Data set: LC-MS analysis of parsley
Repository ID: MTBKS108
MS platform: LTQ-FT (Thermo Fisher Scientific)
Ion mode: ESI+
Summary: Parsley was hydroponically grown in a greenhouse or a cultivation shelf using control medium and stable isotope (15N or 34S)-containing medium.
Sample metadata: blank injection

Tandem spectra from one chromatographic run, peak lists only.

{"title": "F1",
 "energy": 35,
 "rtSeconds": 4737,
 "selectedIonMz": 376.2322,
 "moz": [327.3087,358.3481,328.3243,320.2885,121.9811,339.3953,341.2323,123.1080,313.2626,340.2572,359.1217,335.2783],
 "ab": [100,20,19,5,5,5,4,3,3,3,2,2]}

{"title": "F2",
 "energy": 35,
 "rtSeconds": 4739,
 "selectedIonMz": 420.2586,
 "moz": [402.3056,403.1136,211.1677,368.9536,384.6560,346.3784,374.1494,344.9764,360.2980,341.7652,283.3328,247.0256,370.9736,342.8565],
 "ab": [100,66,33,27,22,19,17,16,15,14,14,14,13,13]}

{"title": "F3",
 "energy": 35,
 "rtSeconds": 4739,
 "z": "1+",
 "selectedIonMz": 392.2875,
 "moz": [149.0564,149.9889,374.9417,374.0229,260.9630,279.3181,351.0823,343.3592,280.1770,139.0468,262.0312,259.8239,315.2263,346.2997],
 "ab": [100,56,36,31,18,17,16,15,14,14,13,12,10,9]}

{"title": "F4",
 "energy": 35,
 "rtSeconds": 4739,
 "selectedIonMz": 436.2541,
 "moz": [418.2498,400.2489,419.2337,401.3057,378.1687,352.2700,182.8231,289.8939,192.0486,386.8798,404.8319,359.3141,348.3646,244.2203],
 "ab": [100,43,40,22,22,21,18,17,17,14,13,12,11,9]}

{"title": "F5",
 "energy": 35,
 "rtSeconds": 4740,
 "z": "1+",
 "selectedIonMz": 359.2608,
 "moz": [341.2901,265.3097,323.3969,297.2985,271.2864,342.1519,251.2438,239.2779,313.2742,314.3334,225.2672,121.0171,106.0934,186.9975],
 "ab": [100,11,10,7,7,7,6,4,3,3,3,3,2,2]}

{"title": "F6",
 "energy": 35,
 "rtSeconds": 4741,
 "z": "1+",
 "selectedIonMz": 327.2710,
 "moz": [311.2312,252.9854,250.9883,254.9649,297.2589,175.0961,215.1706,312.1328,176.9665,271.1322,283.0687,197.1110,121.0465,292.9174],
 "ab": [100,87,35,17,13,10,9,9,8,7,7,4,4,4]}

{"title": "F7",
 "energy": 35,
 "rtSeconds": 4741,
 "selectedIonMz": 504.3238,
 "moz": [487.1616,486.4963,431.1538],
 "ab": [100,18,3]}

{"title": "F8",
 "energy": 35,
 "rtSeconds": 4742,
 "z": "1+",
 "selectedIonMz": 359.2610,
 "moz": [341.2047,340.3589,297.3087,323.2498,265.2531,313.1393,156.0628,134.9461,311.2308],
 "ab": [100,36,10,8,6,4,3,3,2]}

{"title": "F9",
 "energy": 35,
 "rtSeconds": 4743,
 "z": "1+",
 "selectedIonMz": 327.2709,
 "moz": [311.1974,252.8643,251.0288,255.1541,174.9702,269.1672,229.0385,176.9930,297.2814,312.1562,283.1503,215.1130,183.0566,165.1697],
 "ab": [100,71,35,15,12,10,7,7,6,6,5,5,5,5]}

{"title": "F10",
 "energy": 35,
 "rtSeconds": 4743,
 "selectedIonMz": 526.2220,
 "moz": [507.8972,508.8094,465.4232,382.2501,436.2154,511.5338,302.1613,449.5386,448.4230,193.1440,311.1654,209.1887,490.4452,431.4975],
 "ab": [100,99,39,32,31,30,30,30,29,29,29,27,26,25]}

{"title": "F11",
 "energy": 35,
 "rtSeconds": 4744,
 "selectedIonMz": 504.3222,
 "moz": [487.1159],
 "ab": [100]}

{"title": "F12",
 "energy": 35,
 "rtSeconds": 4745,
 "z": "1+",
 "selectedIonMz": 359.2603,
 "moz": [341.3912,340.6799,323.2078,251.1709,247.2261,342.2402,284.7774,133.0327,245.2831,305.3511,127.0974],
 "ab": [100,47,13,11,6,5,3,2,2,2,2]}

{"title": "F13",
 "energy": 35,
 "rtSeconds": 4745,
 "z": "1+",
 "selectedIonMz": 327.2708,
 "moz": [311.1590,252.9026,251.1298,255.2260,176.8702,174.9656,293.1667,182.9818,311.9864,196.9165,181.0363,297.1320,237.2300,271.0955],
 "ab": [100,81,27,14,12,10,8,8,8,7,6,4,3,3]}

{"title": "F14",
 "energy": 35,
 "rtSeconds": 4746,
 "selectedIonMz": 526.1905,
 "moz": [465.4968,508.4980,507.2355,448.2934,331.0294,407.4554,509.2280,484.2756,339.2828,466.2153,197.1046,305.2313,226.1765,237.1418],
 "ab": [100,93,64,62,40,38,36,36,36,36,35,33,30,29]}

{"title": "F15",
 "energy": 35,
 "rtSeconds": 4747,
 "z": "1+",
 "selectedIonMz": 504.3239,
 "moz": [487.1285,486.4117,468.7512],
 "ab": [100,12,2]}

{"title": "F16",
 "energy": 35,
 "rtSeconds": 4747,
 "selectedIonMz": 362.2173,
 "moz": [344.2986,345.2254,249.0476,169.1616,123.1038,181.1084,305.0963,321.2466,150.8457,227.0775,120.0215,313.2711,124.0726,203.9845],
 "ab": [100,38,30,29,28,19,18,13,13,13,13,12,11,9]}

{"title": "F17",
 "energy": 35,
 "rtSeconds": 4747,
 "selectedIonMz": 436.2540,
 "moz": [418.4182,376.3188,401.0057,389.9137,420.6853,378.2594,351.3657,272.2870,380.1201,334.3894,357.4094,320.7594,395.1123,386.1364],
 "ab": [100,33,26,12,12,11,10,9,9,8,8,7,7,7]}

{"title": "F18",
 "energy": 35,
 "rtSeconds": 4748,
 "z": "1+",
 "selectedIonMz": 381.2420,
 "moz": [363.2977,321.2038,293.3029,323.2321,345.4066,364.2739,281.2218,337.3278,335.2708,209.1228,237.0856,365.1145,267.1603,322.2373],
 "ab": [100,6,6,6,5,4,3,3,3,3,3,3,3,2]}

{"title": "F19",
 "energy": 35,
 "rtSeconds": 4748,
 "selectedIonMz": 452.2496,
 "moz": [434.4364,406.1224,433.4408,416.3796,398.4457,364.4311,413.9052,298.3293,234.1799,408.1538,417.4449,391.1403,224.9888,392.1086],
 "ab": [100,33,27,26,22,21,20,19,18,17,16,14,14,12]}

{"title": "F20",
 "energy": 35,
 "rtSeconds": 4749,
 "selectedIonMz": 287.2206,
 "moz": [255.2654,269.2408,175.0161,224.8611,241.1112,155.0411,201.9513,222.9642,246.0907,209.0730,251.2534,173.2002,171.1573,270.1817],
 "ab": [100,41,30,27,22,18,12,11,9,7,7,7,7,5]}

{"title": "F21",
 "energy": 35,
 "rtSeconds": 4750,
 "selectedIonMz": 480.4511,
 "moz": [463.2368,462.2707,423.3292,149.0089,437.4170,434.0444,445.2067,323.0298,429.3106,324.3571,350.1680,449.1221,311.1871,435.2809],
 "ab": [100,46,33,19,19,16,15,14,13,11,10,9,9,8]}

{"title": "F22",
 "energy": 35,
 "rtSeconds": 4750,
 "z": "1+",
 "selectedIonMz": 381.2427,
 "moz": [363.3536,323.2123,293.2417,267.2692,321.2870,209.0618,265.0514,223.1612,207.0735,335.2692,307.1318],
 "ab": [100,9,6,5,5,4,3,3,3,2,2]}

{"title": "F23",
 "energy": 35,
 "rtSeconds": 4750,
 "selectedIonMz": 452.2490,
 "moz": [434.1389,336.0576,435.1936,377.8217,364.1364,392.1967,409.2459,416.3026,408.4088,250.8853,411.1355,406.2173,319.2581,360.1087],
 "ab": [100,27,24,20,15,13,12,12,9,9,8,8,8,7]}

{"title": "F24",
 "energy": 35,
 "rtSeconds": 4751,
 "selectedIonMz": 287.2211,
 "moz": [255.1869,269.1292,174.9820,225.0099,241.2336,187.0815,242.8306,272.9807,229.2338,189.1685,259.3157,157.0108,241.9897,259.9904],
 "ab": [100,36,32,23,14,9,8,8,8,7,5,5,4,4]}

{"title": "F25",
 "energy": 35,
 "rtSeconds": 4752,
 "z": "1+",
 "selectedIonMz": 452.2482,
 "moz": [434.2842,435.1670,393.9632,416.4920,376.4398,352.1346,392.7609,397.3052,358.2131,433.5222,179.0744,364.1418,160.8017,296.2821],
 "ab": [100,50,35,30,24,20,20,17,14,13,11,11,11,10]}

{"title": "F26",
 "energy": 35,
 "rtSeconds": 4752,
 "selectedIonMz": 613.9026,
 "moz": [596.4474,595.4379,553.4158,539.4278,211.1039,441.1674,366.2193,437.5280,514.2789,293.2211,526.0529,409.3017,568.3606,492.7833],
 "ab": [100,87,85,69,65,51,49,49,46,46,35,33,33,31]}

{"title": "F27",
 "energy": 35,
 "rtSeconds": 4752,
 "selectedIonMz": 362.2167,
 "moz": [344.3341,345.1911,312.6949,238.0411,209.9505,279.0886,318.0371,330.9797,184.0987,108.9580,180.1987,232.1699,319.7580,156.8329],
 "ab": [100,33,12,11,9,9,8,8,7,7,6,6,6,5]}

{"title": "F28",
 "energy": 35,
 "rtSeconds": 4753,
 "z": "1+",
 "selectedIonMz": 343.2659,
 "moz": [326.2548,327.1542,308.2323,295.1598],
 "ab": [100,11,5,2]}

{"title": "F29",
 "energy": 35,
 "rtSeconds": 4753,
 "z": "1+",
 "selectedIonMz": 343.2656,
 "moz": [325.2897,307.2609],
 "ab": [100,6]}

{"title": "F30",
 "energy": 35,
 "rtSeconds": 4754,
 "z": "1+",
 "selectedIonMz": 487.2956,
 "moz": [431.2526,375.2236],
 "ab": [100,46]}

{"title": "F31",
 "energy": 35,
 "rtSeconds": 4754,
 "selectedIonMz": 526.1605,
 "moz": [508.4898,507.3641,465.4492,311.1373,452.2923,163.0779,509.4339,467.0928,435.3196,438.4189,295.0353,410.3258,281.2982,406.4564],
 "ab": [100,89,48,44,27,25,22,22,20,20,19,19,16,15]}

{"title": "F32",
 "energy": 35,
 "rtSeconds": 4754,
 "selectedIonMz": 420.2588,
 "moz": [402.3219,403.0352,384.9183,362.2146,389.2092,179.0450,153.1671,163.1534,261.1313,274.9229,227.2585,217.9336,315.2570,374.3105],
 "ab": [100,70,53,19,17,15,14,13,12,12,11,10,10,10]}

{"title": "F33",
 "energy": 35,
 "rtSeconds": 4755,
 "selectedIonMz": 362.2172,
 "moz": [344.1358,345.0982,326.2559,299.1830,112.8839,285.0457,304.2203,317.3840,279.1152,213.0680,335.2328,246.1614,327.3610,169.1110],
 "ab": [100,64,27,27,21,19,13,11,11,11,11,9,9,9]}

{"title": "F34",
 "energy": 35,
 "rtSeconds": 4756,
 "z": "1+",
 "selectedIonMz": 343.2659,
 "moz": [325.2433,307.3233],
 "ab": [100,4]}

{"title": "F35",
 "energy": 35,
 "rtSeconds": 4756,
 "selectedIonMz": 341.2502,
 "moz": [323.2265,134.9897,121.0529,305.2031,299.2317,149.0594],
 "ab": [100,4,3,3,2,2]}

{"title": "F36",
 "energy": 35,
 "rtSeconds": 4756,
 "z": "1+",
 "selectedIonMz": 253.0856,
 "moz": [151.0104,235.1853,225.1119,195.1533,129.0965,197.1942,217.2422,238.1177,175.0732,234.2683,207.1935,167.0567,123.0167,177.0874],
 "ab": [100,28,12,10,8,8,8,7,7,6,5,5,4,3]}

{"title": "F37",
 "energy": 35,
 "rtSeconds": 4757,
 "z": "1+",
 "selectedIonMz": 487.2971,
 "moz": [431.1289,375.1180,469.2394],
 "ab": [100,37,3]}

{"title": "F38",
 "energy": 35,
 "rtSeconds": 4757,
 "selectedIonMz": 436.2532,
 "moz": [418.3722,419.1409,395.0516,401.1571,417.4484,281.2769,373.1495,368.8557,136.9423,315.0540,279.1496,341.3723,198.8858,277.9882],
 "ab": [100,40,24,16,16,14,13,13,10,9,9,9,8,8]}

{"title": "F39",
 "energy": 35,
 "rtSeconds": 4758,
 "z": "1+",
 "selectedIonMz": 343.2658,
 "moz": [325.2424,307.2250],
 "ab": [100,4]}

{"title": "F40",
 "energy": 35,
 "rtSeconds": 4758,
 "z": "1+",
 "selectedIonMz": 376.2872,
 "moz": [358.3635,326.8095,359.1139,320.2546,341.2397,345.0143,168.9288,355.8371,339.4037,367.4367,331.1973,127.0309,300.8353,318.3184],
 "ab": [100,57,52,47,37,15,12,12,11,10,10,9,8,8]}

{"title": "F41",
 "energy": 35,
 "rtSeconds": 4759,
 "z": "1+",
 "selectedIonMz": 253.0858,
 "moz": [150.9470,235.2020,238.0272,225.1207,195.0570,129.0209,217.2270,193.1434,211.2597,123.0611,207.1473,197.1164,174.9516,251.2988],
 "ab": [100,39,17,16,13,13,13,11,11,9,8,8,7,6]}

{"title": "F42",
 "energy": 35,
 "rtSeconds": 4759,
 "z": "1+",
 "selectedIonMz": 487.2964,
 "moz": [431.1882,375.2434,469.2678,399.2555],
 "ab": [100,42,3,2]}

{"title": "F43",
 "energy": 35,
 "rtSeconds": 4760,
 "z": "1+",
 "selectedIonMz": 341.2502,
 "moz": [323.2111,247.2503,305.1929,121.0269,135.0289,149.0870,160.9577],
 "ab": [100,5,4,4,3,3,2]}

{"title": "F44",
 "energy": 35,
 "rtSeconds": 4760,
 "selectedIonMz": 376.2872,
 "moz": [358.7007,320.2253,341.2307,313.3514,339.3174,331.4095,340.3050,332.1637,359.4067,288.2344,122.9763,199.0053,345.1754,171.0167],
 "ab": [100,44,34,23,15,14,11,11,11,9,9,8,8,7]}

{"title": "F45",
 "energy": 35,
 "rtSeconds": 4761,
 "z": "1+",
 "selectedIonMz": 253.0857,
 "moz": [150.9862,235.1902,238.0216,225.0337,197.0952,128.8458,195.1124,217.1076,209.1069,179.1352,141.0628,177.1360,151.8864,207.2211],
 "ab": [100,25,24,24,16,16,11,11,9,8,6,5,5,4]}

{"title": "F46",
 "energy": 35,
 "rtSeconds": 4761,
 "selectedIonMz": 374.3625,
 "moz": [326.3472,356.3936,338.4166,122.0012,312.3676],
 "ab": [100,50,6,5,4]}

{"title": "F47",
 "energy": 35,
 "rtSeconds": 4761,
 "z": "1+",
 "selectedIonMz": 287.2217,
 "moz": [255.1176,269.2592,243.1793,225.0197,175.0621,270.2767,230.9549,241.1442,177.1012,229.0471,223.1378,251.2270,163.1930,203.0294],
 "ab": [100,32,26,21,18,13,12,11,11,10,9,8,8,8]}

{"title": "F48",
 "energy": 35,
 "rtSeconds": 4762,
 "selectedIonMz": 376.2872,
 "moz": [358.2939,341.1985,357.4202,320.1915,255.2974,328.4001,356.8119,359.1371,275.7516,169.2086,300.9613,326.3063,346.2756,232.2731],
 "ab": [100,62,62,52,29,27,24,20,15,13,11,10,6,4]}

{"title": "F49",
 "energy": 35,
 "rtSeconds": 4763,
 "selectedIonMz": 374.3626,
 "moz": [356.3686,122.0389,357.0910,294.3398],
 "ab": [100,9,4,3]}

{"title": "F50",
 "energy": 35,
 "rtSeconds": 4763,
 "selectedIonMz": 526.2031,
 "moz": [509.1531,508.2092,466.4640,517.9382,404.3055,431.4803,454.4384,351.0366,494.9332,297.1762,463.7351,394.4767,269.2798,406.2980],
 "ab": [100,63,54,49,46,45,42,41,40,36,35,30,29,29]}

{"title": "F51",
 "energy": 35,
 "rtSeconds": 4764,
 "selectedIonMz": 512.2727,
 "moz": [494.0984,494.9892,476.3275,458.7413,452.2773,477.1368,323.3622,498.5473,366.1770,454.1484,471.3407,414.4451,445.4354,309.2373],
 "ab": [100,78,49,35,34,26,26,21,18,16,16,15,14,14]}

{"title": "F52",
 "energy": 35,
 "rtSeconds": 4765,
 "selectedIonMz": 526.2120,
 "moz": [466.3749,507.5347,467.3864,437.9608,508.3521,509.0786,327.3271,490.2006,354.3007,295.9080,407.4664,498.1760,280.0405,468.3995],
 "ab": [100,92,78,74,70,56,50,38,35,34,33,31,30,29]}

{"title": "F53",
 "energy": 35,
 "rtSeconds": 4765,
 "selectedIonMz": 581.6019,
 "moz": [425.4648,493.3746,475.2722,535.4610,391.3539,563.2917,449.2908,277.1155,564.0700,409.3951,381.2119,507.4852,251.1461,211.1327],
 "ab": [100,87,75,75,69,69,67,59,54,52,44,43,43,42]}

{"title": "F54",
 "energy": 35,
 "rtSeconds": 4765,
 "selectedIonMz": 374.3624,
 "moz": [326.3966,356.4350,122.0108,338.2159,294.2872,118.0759,353.3845,366.0138],
 "ab": [100,65,6,4,4,3,3,2]}

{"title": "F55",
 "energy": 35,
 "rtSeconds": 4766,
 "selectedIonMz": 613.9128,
 "moz": [483.3369,595.4521,596.8847,351.1448,353.3518,553.5634,505.3922,365.1950,369.3281,538.7491,423.1674,195.1378,525.5528,367.2616],
 "ab": [100,71,51,47,45,39,39,35,32,28,27,25,25,24]}

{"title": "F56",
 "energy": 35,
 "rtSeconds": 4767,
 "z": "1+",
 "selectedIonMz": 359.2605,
 "moz": [341.3635,340.7090,251.2842,323.1310,296.2695,247.1382,265.2640,313.2690,297.7673,350.1420,135.0882,281.8604,203.0814,327.7211],
 "ab": [100,22,14,12,12,8,7,5,4,4,4,3,3,2]}

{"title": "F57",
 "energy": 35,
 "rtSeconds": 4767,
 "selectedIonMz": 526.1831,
 "moz": [507.4872,508.3751,466.3349,255.2548,480.4193,469.1472,297.2143,452.4619,325.2690,236.8903,490.4603,460.8184,240.9481,314.3795],
 "ab": [100,94,89,42,38,37,37,36,34,31,30,28,26,26]}

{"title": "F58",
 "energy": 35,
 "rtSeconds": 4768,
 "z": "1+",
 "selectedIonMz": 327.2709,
 "moz": [311.1670,252.9401,250.9154,255.1115,174.9633,176.9950,297.1589,197.0625,156.9700,181.1918,225.1953,122.9142,293.3097,213.2399],
 "ab": [100,70,34,16,16,10,7,6,6,5,5,4,4,4]}

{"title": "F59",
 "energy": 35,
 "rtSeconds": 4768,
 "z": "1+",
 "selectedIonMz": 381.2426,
 "moz": [363.3133,323.0130,321.3340,335.3268,279.2062,364.3802,267.3228,293.2602,233.1234,204.9883,345.3984,307.0914],
 "ab": [100,15,8,6,3,3,3,2,2,2,2,2]}

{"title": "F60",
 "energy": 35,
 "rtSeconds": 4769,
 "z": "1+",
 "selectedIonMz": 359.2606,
 "moz": [341.3451,323.1816,251.3120,296.3474,247.2141,314.9761,137.0878,270.9039,331.1852,349.8207,231.1441,273.3022,191.1111,135.0020],
 "ab": [100,13,10,6,6,5,5,4,4,4,4,3,3,2]}
